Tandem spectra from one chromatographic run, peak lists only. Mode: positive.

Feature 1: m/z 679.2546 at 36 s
1. (365.1335, 1000)
2. (337.1056, 440)
3. (366.1393, 253)
4. (338.1075, 92)
5. (365.0716, 35)
6. (367.1418, 28)
7. (337.0457, 25)

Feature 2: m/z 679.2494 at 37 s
1. (365.1340, 1000)
2. (337.1049, 549)
3. (366.1428, 294)
4. (338.1060, 98)
5. (367.1411, 68)
6. (622.0231, 24)
7. (622.0682, 22)
8. (369.1656, 21)
9. (339.1125, 21)
10. (214.9142, 20)

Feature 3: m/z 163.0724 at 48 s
1. (163.0745, 1000)
2. (105.0343, 714)
3. (106.0349, 85)
4. (134.0175, 69)
5. (143.9556, 65)
6. (152.0646, 63)
7. (117.9792, 55)
8. (101.0969, 49)
9. (126.9644, 49)
10. (123.0748, 47)

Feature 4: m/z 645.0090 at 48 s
1. (149.0584, 1000)
2. (645.0101, 889)
3. (337.1018, 506)
4. (150.0648, 184)
5. (338.1048, 176)
6. (105.0332, 161)
7. (602.0067, 161)
8. (334.6731, 146)
9. (336.1080, 146)
10. (571.9418, 138)

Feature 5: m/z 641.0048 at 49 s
1. (640.9974, 1000)
2. (602.0336, 570)
3. (337.0983, 240)
4. (521.6884, 218)
5. (105.0362, 190)
6. (329.0092, 190)
7. (402.1361, 179)
8. (405.0491, 179)
9. (258.9343, 173)
10. (225.9916, 168)

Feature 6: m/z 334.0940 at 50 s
1. (149.0594, 1000)
2. (150.0623, 146)
3. (334.0951, 66)
4. (105.0337, 55)

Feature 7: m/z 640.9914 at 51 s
1. (602.0266, 1000)
2. (542.0062, 592)
3. (334.0857, 359)
4. (371.0905, 359)
5. (461.0589, 359)
6. (377.0361, 330)
7. (323.0887, 320)
8. (334.1309, 310)
9. (478.4744, 310)
10. (513.0938, 310)

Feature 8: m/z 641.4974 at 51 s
1. (149.0601, 1000)
2. (602.0115, 920)
3. (517.6506, 373)
4. (457.9890, 365)
5. (407.0655, 294)
6. (326.3030, 286)
7. (379.0854, 286)
8. (549.8889, 286)
9. (602.0527, 262)
10. (377.0991, 254)

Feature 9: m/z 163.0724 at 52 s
1. (163.0737, 1000)
2. (105.0331, 322)
3. (144.0632, 75)
4. (91.0526, 67)
5. (102.0537, 52)
6. (119.0881, 52)

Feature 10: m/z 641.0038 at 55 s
1. (641.0049, 1000)
2. (149.0619, 416)
3. (602.0251, 307)
4. (337.1046, 277)
5. (582.0195, 243)
6. (398.9756, 198)
7. (248.9897, 173)
8. (329.0703, 168)
9. (492.9017, 158)
10. (197.0176, 153)

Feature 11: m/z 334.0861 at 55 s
1. (149.0590, 1000)
2. (150.0624, 127)
3. (105.0331, 80)

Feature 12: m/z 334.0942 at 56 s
1. (149.0586, 1000)
2. (150.0639, 140)
3. (105.0329, 71)
4. (151.0663, 43)

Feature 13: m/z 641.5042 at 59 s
1. (149.0591, 1000)
2. (602.0286, 516)
3. (601.9896, 495)
4. (291.0488, 431)
5. (545.6879, 431)
6. (500.6627, 410)
7. (339.8773, 379)
8. (452.0492, 368)
9. (435.9778, 347)
10. (555.1418, 337)

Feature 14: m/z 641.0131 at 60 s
1. (602.0088, 1000)
2. (489.5602, 470)
3. (149.0572, 460)
4. (292.9944, 380)
5. (334.0983, 340)
6. (246.9322, 320)
7. (547.4977, 320)
8. (582.0210, 320)
9. (393.9490, 310)
10. (518.0047, 310)

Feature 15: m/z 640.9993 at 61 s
1. (641.0077, 1000)
2. (602.0224, 538)
3. (149.0567, 308)
4. (337.1020, 286)
5. (622.0232, 238)
6. (334.0992, 229)
7. (623.0307, 185)
8. (637.9653, 167)
9. (493.2308, 159)
10. (603.0249, 150)

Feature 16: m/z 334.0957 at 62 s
1. (149.0589, 1000)
2. (150.0633, 159)
3. (105.0320, 59)
4. (334.0977, 32)
5. (151.0651, 24)

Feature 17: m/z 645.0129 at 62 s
1. (149.0582, 1000)
2. (645.0107, 635)
3. (337.0976, 387)
4. (641.4900, 161)
5. (211.0856, 151)
6. (315.1186, 140)
7. (287.8029, 136)
8. (334.1521, 133)
9. (368.9273, 133)
10. (334.1057, 129)

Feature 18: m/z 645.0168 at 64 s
1. (149.0568, 1000)
2. (645.0104, 851)
3. (337.1079, 455)
4. (150.0670, 337)
5. (315.1132, 262)
6. (334.0895, 242)
7. (365.1284, 218)
8. (335.0721, 188)
9. (525.7886, 188)
10. (566.7339, 188)

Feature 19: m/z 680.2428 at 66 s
1. (365.1340, 1000)
2. (337.1019, 486)
3. (366.1408, 198)
4. (338.1054, 104)
5. (367.1394, 30)
6. (622.0302, 23)
7. (339.1075, 22)
8. (310.2216, 20)

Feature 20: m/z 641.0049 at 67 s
1. (641.0026, 1000)
2. (228.0605, 310)
3. (479.9734, 266)
4. (337.1095, 212)
5. (149.0563, 202)
6. (334.1004, 202)
7. (311.1129, 182)
8. (583.0217, 182)
9. (602.0239, 182)
10. (603.0295, 182)

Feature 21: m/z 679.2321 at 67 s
1. (365.1352, 1000)
2. (337.1033, 805)
3. (366.1376, 357)
4. (338.1066, 95)
5. (367.1423, 45)
6. (539.9710, 32)
7. (339.1152, 25)
8. (165.0809, 25)
9. (243.0964, 24)
10. (287.0900, 21)

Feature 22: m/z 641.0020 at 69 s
1. (641.0084, 1000)
2. (602.0273, 465)
3. (337.1110, 416)
4. (329.0619, 317)
5. (149.0578, 296)
6. (197.0173, 268)
7. (478.0144, 260)
8. (598.7662, 253)
9. (455.0847, 239)
10. (579.4362, 232)

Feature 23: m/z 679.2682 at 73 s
1. (365.1383, 1000)
2. (337.1051, 503)
3. (366.1383, 245)
4. (338.1092, 98)
5. (367.1422, 51)
6. (337.0558, 39)
7. (364.9596, 25)
8. (366.0984, 24)

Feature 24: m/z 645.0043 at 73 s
1. (149.0595, 1000)
2. (645.0089, 908)
3. (337.1053, 404)
4. (641.5018, 390)
5. (332.1539, 206)
6. (334.1039, 174)
7. (643.3766, 165)
8. (162.8542, 156)
9. (541.9982, 156)
10. (174.9508, 147)

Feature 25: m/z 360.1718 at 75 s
1. (163.0745, 1000)
2. (105.0331, 252)
3. (164.0775, 150)
4. (149.0611, 71)
5. (206.8835, 32)
6. (251.0739, 31)
7. (162.9939, 28)
8. (163.0492, 26)
9. (236.0522, 26)
10. (337.1975, 26)

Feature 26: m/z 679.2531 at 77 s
1. (365.1351, 1000)
2. (337.1041, 468)
3. (366.1364, 316)
4. (338.1073, 115)
5. (339.1044, 48)

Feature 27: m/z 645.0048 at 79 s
1. (149.0615, 1000)
2. (645.0123, 979)
3. (337.1020, 853)
4. (215.0219, 246)
5. (277.0802, 204)
6. (442.7271, 183)
7. (409.0630, 178)
8. (252.0778, 173)
9. (407.0679, 173)
10. (440.9433, 173)

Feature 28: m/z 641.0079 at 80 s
1. (602.0286, 1000)
2. (641.0044, 869)
3. (149.0628, 662)
4. (334.1014, 438)
5. (543.6299, 392)
6. (283.0990, 385)
7. (354.9594, 346)
8. (243.1134, 315)
9. (282.0803, 292)
10. (554.5694, 277)

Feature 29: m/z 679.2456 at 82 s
1. (365.1353, 1000)
2. (337.1033, 422)
3. (366.1386, 202)
4. (338.1113, 113)
5. (622.0297, 24)
6. (367.1472, 23)
7. (339.1449, 21)

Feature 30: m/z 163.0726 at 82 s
1. (163.0764, 1000)
2. (105.0337, 268)
3. (139.9853, 86)
4. (126.0457, 76)
5. (149.0549, 68)
6. (157.9987, 68)
7. (115.9637, 65)
8. (123.0105, 65)
9. (99.0422, 62)
10. (140.9717, 62)

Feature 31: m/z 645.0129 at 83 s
1. (645.0092, 1000)
2. (149.0591, 698)
3. (337.1061, 555)
4. (315.1234, 291)
5. (458.0560, 242)
6. (373.9544, 231)
7. (336.1452, 209)
8. (624.0207, 181)
9. (160.9881, 170)
10. (277.0003, 165)

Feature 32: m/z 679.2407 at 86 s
1. (365.1343, 1000)
2. (337.1026, 483)
3. (366.1400, 215)
4. (338.1059, 120)
5. (367.1387, 53)
6. (365.1931, 32)
7. (339.1088, 25)
8. (502.0261, 21)
9. (380.9778, 20)

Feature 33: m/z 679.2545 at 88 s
1. (365.1350, 1000)
2. (337.1052, 559)
3. (366.1394, 395)
4. (338.1059, 128)
5. (367.1469, 48)
6. (365.0774, 35)
7. (491.5618, 23)

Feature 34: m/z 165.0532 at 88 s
1. (123.0429, 1000)
2. (165.0520, 434)
3. (84.9594, 114)
4. (143.9972, 97)
5. (125.9817, 82)
6. (160.0235, 79)
7. (154.0764, 69)
8. (122.1081, 67)
9. (162.0282, 65)
10. (115.9675, 60)

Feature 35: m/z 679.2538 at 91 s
1. (365.1362, 1000)
2. (337.1052, 447)
3. (366.1370, 269)
4. (338.1075, 79)
5. (339.1100, 32)
6. (243.0973, 23)
7. (367.1369, 23)
8. (371.1021, 23)

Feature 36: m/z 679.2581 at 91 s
1. (365.1349, 1000)
2. (337.1043, 277)
3. (366.1378, 156)
4. (338.1069, 103)
5. (367.1422, 42)
6. (365.0471, 27)
7. (365.0068, 26)

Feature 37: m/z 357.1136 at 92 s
1. (165.0534, 1000)
2. (163.0745, 819)
3. (355.2866, 429)
4. (105.0354, 267)
5. (123.0413, 181)
6. (355.2527, 136)
7. (163.0516, 109)
8. (165.0266, 109)
9. (157.0482, 99)
10. (281.2064, 88)

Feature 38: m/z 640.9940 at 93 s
1. (602.0153, 1000)
2. (641.0027, 548)
3. (282.0742, 283)
4. (285.0953, 265)
5. (582.0281, 247)
6. (603.0318, 247)
7. (622.0307, 229)
8. (274.9287, 223)
9. (325.1105, 217)
10. (531.1838, 205)

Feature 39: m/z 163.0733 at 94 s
1. (163.0747, 1000)
2. (105.0328, 597)
3. (104.0102, 84)
4. (141.0265, 84)
5. (99.9929, 81)
6. (148.0567, 74)
7. (97.9888, 62)
8. (145.1010, 57)
9. (112.9924, 55)
10. (99.0387, 45)

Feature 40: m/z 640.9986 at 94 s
1. (602.0208, 1000)
2. (149.0622, 847)
3. (641.0033, 788)
4. (337.1043, 424)
5. (472.0079, 412)
6. (622.0320, 388)
7. (455.0225, 376)
8. (436.0900, 353)
9. (171.0267, 341)
10. (254.9262, 329)

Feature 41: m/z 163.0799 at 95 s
1. (163.0759, 1000)
2. (105.0333, 654)
3. (121.0623, 59)
4. (91.0377, 49)
5. (121.0211, 47)
6. (146.0624, 45)
7. (134.9948, 43)
8. (106.0335, 41)
9. (146.0889, 41)
10. (117.0530, 39)

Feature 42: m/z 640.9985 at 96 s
1. (602.0209, 1000)
2. (282.0747, 399)
3. (582.0210, 310)
4. (332.9430, 278)
5. (399.1116, 266)
6. (337.1045, 259)
7. (304.9265, 253)
8. (622.0515, 228)
9. (358.9129, 209)
10. (397.9733, 203)

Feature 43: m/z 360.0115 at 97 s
1. (163.0750, 1000)
2. (105.0337, 145)
3. (164.0786, 106)
4. (190.9763, 43)
5. (349.1249, 42)
6. (106.0376, 34)
7. (258.9151, 34)
8. (93.9707, 31)
9. (315.0790, 31)
10. (348.9624, 30)

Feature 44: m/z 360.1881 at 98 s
1. (163.0757, 1000)
2. (164.0766, 107)
3. (286.9832, 65)
4. (327.2561, 56)
5. (245.9045, 54)
6. (329.0033, 54)
7. (111.9799, 52)
8. (191.0157, 52)
9. (315.6608, 52)
10. (342.9801, 52)

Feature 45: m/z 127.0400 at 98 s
1. (127.0372, 1000)
2. (84.9602, 366)
3. (101.0308, 105)
4. (112.9428, 75)
5. (85.0629, 70)
6. (113.0272, 68)
7. (102.9705, 53)
8. (81.0673, 50)

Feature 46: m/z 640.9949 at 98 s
1. (602.0193, 1000)
2. (640.9970, 507)
3. (337.1100, 251)
4. (334.0939, 166)
5. (521.0050, 166)
6. (149.0512, 144)
7. (301.0857, 144)
8. (383.0443, 139)
9. (542.0079, 139)
10. (603.0352, 139)

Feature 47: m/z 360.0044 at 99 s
1. (163.0741, 1000)
2. (105.0340, 153)
3. (149.0572, 141)
4. (164.0778, 135)
5. (239.1484, 49)
6. (339.2148, 47)
7. (299.0190, 45)
8. (348.9953, 43)
9. (123.0461, 42)
10. (150.1332, 38)

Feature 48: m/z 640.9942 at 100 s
1. (602.0117, 1000)
2. (149.0603, 865)
3. (282.0858, 622)
4. (531.0561, 608)
5. (334.1068, 595)
6. (287.9472, 568)
7. (337.0181, 514)
8. (424.9684, 473)
9. (512.9644, 446)
10. (337.1086, 432)

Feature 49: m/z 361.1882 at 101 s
1. (163.0746, 1000)
2. (105.0354, 132)
3. (164.0814, 114)
4. (295.2329, 52)
5. (116.0869, 47)
6. (190.9290, 38)
7. (340.6520, 38)
8. (233.0500, 37)
9. (315.1911, 37)
10. (165.0782, 36)

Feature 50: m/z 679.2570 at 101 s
1. (365.1346, 1000)
2. (337.1046, 448)
3. (366.1385, 255)
4. (338.1083, 135)
5. (622.0402, 24)
6. (367.1414, 23)

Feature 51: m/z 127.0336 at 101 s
1. (84.9593, 1000)
2. (108.0434, 365)
3. (102.9694, 298)
4. (98.9997, 163)

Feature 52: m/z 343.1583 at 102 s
1. (163.0753, 1000)
2. (105.0336, 379)
3. (164.0782, 241)
4. (163.0472, 53)
5. (106.0353, 44)
6. (341.1167, 42)
7. (228.9156, 27)
8. (129.0541, 26)
9. (291.0028, 24)
10. (150.9913, 22)

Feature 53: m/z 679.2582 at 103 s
1. (365.1352, 1000)
2. (337.1043, 467)
3. (366.1366, 254)
4. (338.1065, 110)
5. (367.1370, 43)
6. (379.8679, 22)
7. (368.1341, 21)
8. (365.0815, 20)

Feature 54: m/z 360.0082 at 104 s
1. (163.0732, 1000)
2. (105.0338, 191)
3. (164.0772, 101)
4. (241.0564, 85)
5. (149.0563, 75)
6. (261.1441, 52)
7. (122.1040, 51)
8. (127.0867, 51)
9. (203.0363, 51)
10. (290.1333, 44)

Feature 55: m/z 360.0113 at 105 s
1. (163.0739, 1000)
2. (105.0336, 195)
3. (164.0749, 109)
4. (201.1409, 57)
5. (276.8646, 55)
6. (300.0421, 52)
7. (311.9149, 48)
8. (224.1684, 45)
9. (140.0702, 39)
10. (348.7591, 39)

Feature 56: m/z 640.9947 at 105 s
1. (640.9976, 1000)
2. (602.0214, 511)
3. (149.0594, 290)
4. (603.0326, 212)
5. (538.0282, 203)
6. (562.0394, 203)
7. (472.0177, 177)
8. (236.0514, 173)
9. (352.9469, 169)
10. (582.0074, 165)

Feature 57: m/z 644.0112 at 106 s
1. (644.0102, 1000)
2. (640.9988, 292)
3. (149.0626, 202)
4. (602.0263, 130)
5. (641.5082, 58)
6. (332.1443, 57)
7. (335.0473, 54)
8. (187.0771, 52)
9. (642.0211, 47)
10. (518.5464, 46)

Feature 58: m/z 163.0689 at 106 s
1. (105.0339, 1000)
2. (83.0493, 195)
3. (157.9893, 173)
4. (84.9600, 138)
5. (116.9699, 129)
6. (128.9824, 129)
7. (91.0532, 124)
8. (138.0295, 120)
9. (144.0388, 102)
10. (139.9804, 93)

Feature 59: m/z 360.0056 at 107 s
1. (163.0771, 1000)
2. (164.0792, 254)
3. (105.0330, 181)
4. (124.0470, 53)
5. (285.0124, 51)
6. (292.0459, 51)
7. (125.0625, 49)
8. (298.9885, 49)
9. (214.9153, 48)
10. (241.0154, 46)

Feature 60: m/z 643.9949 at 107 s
1. (602.0120, 1000)
2. (641.0013, 973)
3. (315.1243, 816)
4. (149.0631, 675)
5. (641.5027, 518)
6. (334.1031, 447)
7. (327.1733, 298)
8. (297.0313, 289)
9. (397.9648, 281)
10. (292.0291, 272)

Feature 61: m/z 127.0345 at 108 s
1. (84.9601, 1000)
2. (82.0683, 549)
3. (107.0285, 376)
4. (116.9721, 323)
5. (81.0324, 301)
6. (84.0350, 301)
7. (110.0639, 301)
8. (114.0444, 301)
9. (100.0719, 247)
10. (120.9832, 247)

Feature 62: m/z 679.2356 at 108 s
1. (365.1348, 1000)
2. (337.1043, 575)
3. (366.1404, 195)
4. (338.1021, 82)
5. (367.1501, 36)
6. (623.0261, 35)
7. (339.1154, 22)

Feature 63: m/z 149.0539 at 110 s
1. (105.0330, 1000)
2. (106.0378, 110)
3. (77.0402, 41)
4. (102.9692, 41)
5. (125.0283, 41)
6. (81.9682, 38)
7. (105.0097, 38)
8. (122.0209, 35)

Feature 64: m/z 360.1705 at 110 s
1. (163.0737, 1000)
2. (105.0347, 119)
3. (164.0788, 108)
4. (149.0537, 77)
5. (343.1527, 64)
6. (163.0444, 54)
7. (259.0270, 44)
8. (165.0610, 40)
9. (341.1680, 39)
10. (156.9118, 37)

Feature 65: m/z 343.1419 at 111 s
1. (163.0752, 1000)
2. (105.0313, 170)
3. (164.0767, 119)
4. (160.9318, 36)
5. (119.0440, 24)
6. (232.9936, 21)

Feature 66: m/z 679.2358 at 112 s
1. (365.1359, 1000)
2. (337.1046, 677)
3. (366.1403, 349)
4. (338.1106, 108)
5. (367.1402, 73)
6. (520.5135, 31)
7. (243.1022, 20)
8. (371.0725, 20)

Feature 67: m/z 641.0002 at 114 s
1. (602.0147, 1000)
2. (149.0591, 513)
3. (603.0418, 256)
4. (331.1026, 244)
5. (251.0276, 199)
6. (359.1479, 192)
7. (538.8047, 186)
8. (435.9883, 180)
9. (450.2579, 180)
10. (393.3103, 173)

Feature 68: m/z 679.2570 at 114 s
1. (365.1348, 1000)
2. (337.1017, 457)
3. (366.1365, 241)
4. (338.0998, 73)
5. (367.1427, 43)
6. (337.0523, 21)

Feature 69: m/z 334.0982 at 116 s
1. (149.0601, 1000)
2. (150.0627, 117)
3. (334.1025, 70)
4. (105.0315, 69)
5. (163.0354, 26)

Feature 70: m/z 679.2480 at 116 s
1. (365.1350, 1000)
2. (337.1054, 523)
3. (366.1390, 272)
4. (338.1065, 145)

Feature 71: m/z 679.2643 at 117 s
1. (365.1337, 1000)
2. (337.1037, 588)
3. (366.1385, 135)
4. (338.1073, 97)
5. (365.1876, 27)
6. (367.1428, 22)

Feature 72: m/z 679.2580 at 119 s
1. (365.1350, 1000)
2. (337.1046, 494)
3. (366.1404, 175)
4. (338.1057, 104)
5. (367.1382, 28)
6. (622.0271, 21)
7. (365.1946, 20)

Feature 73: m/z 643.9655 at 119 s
1. (149.0585, 1000)
2. (641.0126, 653)
3. (641.5090, 329)
4. (315.1252, 294)
5. (332.1487, 254)
6. (285.0662, 215)
7. (337.0951, 193)
8. (275.1367, 175)
9. (433.9884, 171)
10. (407.0546, 162)

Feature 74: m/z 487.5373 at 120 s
1. (334.1088, 1000)
2. (267.0609, 944)
3. (298.9337, 759)
4. (435.5001, 722)
5. (173.0579, 667)
6. (205.9971, 667)
7. (173.0832, 593)
8. (385.0419, 593)
9. (337.1177, 556)
10. (347.0148, 556)

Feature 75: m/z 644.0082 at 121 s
1. (644.0106, 1000)
2. (641.0040, 208)
3. (602.0220, 198)
4. (622.0226, 85)
5. (149.0636, 82)
6. (337.1031, 82)
7. (641.5016, 82)
8. (540.0063, 67)
9. (352.9578, 55)
10. (365.1343, 53)

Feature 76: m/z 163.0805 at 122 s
1. (105.0341, 1000)
2. (105.0021, 177)
3. (107.0298, 177)
4. (140.0852, 171)
5. (98.9860, 160)
6. (140.1794, 116)
7. (104.8517, 105)

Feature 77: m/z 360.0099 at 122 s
1. (163.0750, 1000)
2. (105.0335, 219)
3. (164.0775, 114)
4. (147.1210, 44)
5. (207.0021, 44)
6. (238.0393, 40)
7. (234.1153, 39)
8. (106.9562, 36)
9. (238.9782, 36)
10. (275.1145, 34)

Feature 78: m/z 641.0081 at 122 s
1. (641.0021, 1000)
2. (602.0196, 476)
3. (622.0240, 228)
4. (518.0024, 204)
5. (582.0182, 164)
6. (213.9536, 156)
7. (455.9843, 152)
8. (435.9784, 144)
9. (467.1348, 140)
10. (185.0426, 136)

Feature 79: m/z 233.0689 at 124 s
1. (215.0220, 1000)
2. (209.0628, 911)
3. (197.0114, 540)
4. (195.0090, 319)
5. (153.0543, 274)
6. (79.0551, 221)
7. (147.0620, 221)
8. (229.9382, 212)
9. (105.0349, 195)
10. (84.0416, 186)

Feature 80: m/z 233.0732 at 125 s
1. (233.0769, 1000)
2. (105.0315, 164)
3. (209.0637, 100)
4. (179.0025, 94)
5. (106.0472, 72)
6. (96.0953, 66)
7. (191.1013, 64)
8. (231.0831, 61)
9. (231.1053, 59)
10. (165.0879, 53)

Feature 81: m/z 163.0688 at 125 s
1. (105.0338, 1000)
2. (139.9853, 155)
3. (91.0550, 142)
4. (149.0672, 108)
5. (135.0443, 104)
6. (105.0675, 85)
7. (125.0034, 85)
8. (144.0372, 85)
9. (96.0140, 76)
10. (118.9426, 57)

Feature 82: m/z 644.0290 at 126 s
1. (641.0007, 1000)
2. (602.0225, 803)
3. (149.0636, 584)
4. (517.9949, 422)
5. (337.1021, 394)
6. (333.0570, 345)
7. (435.9631, 345)
8. (641.4816, 345)
9. (515.9738, 317)
10. (308.2367, 232)

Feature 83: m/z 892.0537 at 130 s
1. (622.0285, 1000)
2. (271.0306, 564)
3. (156.0110, 190)
4. (623.0284, 155)
5. (540.0081, 99)
6. (273.0271, 66)
7. (558.0001, 49)
8. (455.9831, 45)
9. (624.0380, 38)
10. (457.9851, 34)

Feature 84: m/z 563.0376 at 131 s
1. (293.0143, 1000)
2. (487.5502, 167)
3. (294.0133, 145)
4. (337.1051, 145)
5. (363.0111, 97)
6. (399.0847, 89)
7. (163.0792, 83)
8. (437.8920, 68)
9. (495.5181, 68)
10. (401.0881, 64)

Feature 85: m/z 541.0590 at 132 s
1. (271.0305, 1000)
2. (156.0110, 366)
3. (273.0242, 209)
4. (337.1088, 98)
5. (108.0434, 79)
6. (116.0252, 68)
7. (270.9932, 68)
8. (342.0914, 67)
9. (271.9789, 53)
10. (158.0123, 47)

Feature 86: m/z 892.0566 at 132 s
1. (622.0292, 1000)
2. (271.0308, 509)
3. (156.0100, 135)
4. (623.0325, 108)
5. (272.0333, 85)
6. (540.0039, 57)
7. (624.0283, 41)
8. (621.9406, 40)
9. (273.0126, 38)
10. (289.9441, 27)

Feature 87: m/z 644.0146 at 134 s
1. (644.0126, 1000)
2. (149.0594, 199)
3. (641.5134, 113)
4. (602.0255, 112)
5. (641.0120, 100)
6. (551.4843, 55)
7. (640.9700, 48)
8. (204.0895, 47)
9. (332.1374, 47)
10. (574.5952, 45)

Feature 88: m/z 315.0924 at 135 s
1. (149.0590, 1000)
2. (150.0619, 119)
3. (105.0334, 108)

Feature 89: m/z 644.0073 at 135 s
1. (644.0104, 1000)
2. (641.0001, 233)
3. (149.0583, 225)
4. (315.1240, 117)
5. (602.0183, 91)
6. (641.5058, 70)
7. (582.0139, 62)
8. (582.1344, 57)
9. (632.7865, 54)
10. (520.5032, 52)

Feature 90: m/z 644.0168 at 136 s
1. (644.0112, 1000)
2. (149.0582, 187)
3. (602.0294, 187)
4. (641.0015, 89)
5. (335.1002, 73)
6. (641.5127, 71)
7. (337.1162, 67)
8. (365.1419, 67)
9. (518.0133, 60)
10. (528.5178, 57)

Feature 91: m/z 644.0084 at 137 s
1. (644.0109, 1000)
2. (641.0031, 254)
3. (602.0268, 132)
4. (149.0584, 122)
5. (150.0622, 83)
6. (641.5016, 80)
7. (334.0852, 72)
8. (637.9769, 65)
9. (337.1169, 60)
10. (590.5424, 56)

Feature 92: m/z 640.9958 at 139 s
1. (641.0051, 1000)
2. (337.1035, 364)
3. (602.0369, 303)
4. (149.0634, 234)
5. (597.1166, 199)
6. (618.9782, 186)
7. (284.1010, 173)
8. (637.9811, 173)
9. (599.3091, 165)
10. (392.9861, 160)

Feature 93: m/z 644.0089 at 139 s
1. (644.0110, 1000)
2. (640.9990, 331)
3. (149.0561, 148)
4. (334.0913, 143)
5. (602.0262, 136)
6. (337.1041, 112)
7. (455.9765, 78)
8. (641.5117, 78)
9. (603.0385, 69)
10. (394.9961, 67)

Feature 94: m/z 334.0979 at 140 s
1. (149.0589, 1000)
2. (150.0632, 164)
3. (105.0337, 86)
4. (334.0969, 33)

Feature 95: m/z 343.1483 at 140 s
1. (163.0740, 1000)
2. (105.0332, 261)
3. (164.0779, 118)
4. (266.1678, 37)
5. (297.0519, 37)
6. (106.0338, 36)
7. (273.0495, 28)
8. (146.9937, 28)
9. (163.1933, 24)
10. (157.0657, 21)

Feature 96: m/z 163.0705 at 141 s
1. (163.0741, 1000)
2. (105.0330, 503)
3. (106.0424, 104)
4. (116.9632, 96)
5. (139.9830, 76)
6. (122.0058, 71)
7. (139.9529, 71)
8. (124.0737, 68)
9. (117.0564, 65)

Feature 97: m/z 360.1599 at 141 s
1. (163.0746, 1000)
2. (105.0341, 283)
3. (164.0794, 126)
4. (164.1843, 58)
5. (149.0673, 54)
6. (141.0682, 51)
7. (187.0901, 51)
8. (307.9512, 51)
9. (315.1020, 46)
10. (338.9610, 44)

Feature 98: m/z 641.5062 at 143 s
1. (602.0180, 1000)
2. (337.1094, 618)
3. (641.5056, 496)
4. (278.0939, 397)
5. (149.0584, 351)
6. (247.9413, 275)
7. (517.9868, 267)
8. (254.9323, 244)
9. (577.9572, 244)
10. (234.0824, 237)

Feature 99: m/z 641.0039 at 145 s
1. (641.0035, 1000)
2. (602.0302, 552)
3. (337.0945, 436)
4. (334.0967, 388)
5. (441.0945, 273)
6. (149.0567, 236)
7. (223.0435, 218)
8. (383.0602, 218)
9. (252.0644, 212)
10. (127.0357, 206)

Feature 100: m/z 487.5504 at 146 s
1. (487.5500, 1000)
2. (149.0627, 282)
3. (215.0226, 180)
4. (285.0686, 180)
5. (334.0960, 144)
6. (162.0573, 138)
7. (251.0717, 134)
8. (485.2672, 121)
9. (197.0160, 111)
10. (160.9865, 108)

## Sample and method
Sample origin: Homo sapiens
Acquired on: impact
Time: day 24
Material: feces
Extract: ethanol-water (9:1)
Clinical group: healthy
Method: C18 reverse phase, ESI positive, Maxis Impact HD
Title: Malawi Legume Study
Accession: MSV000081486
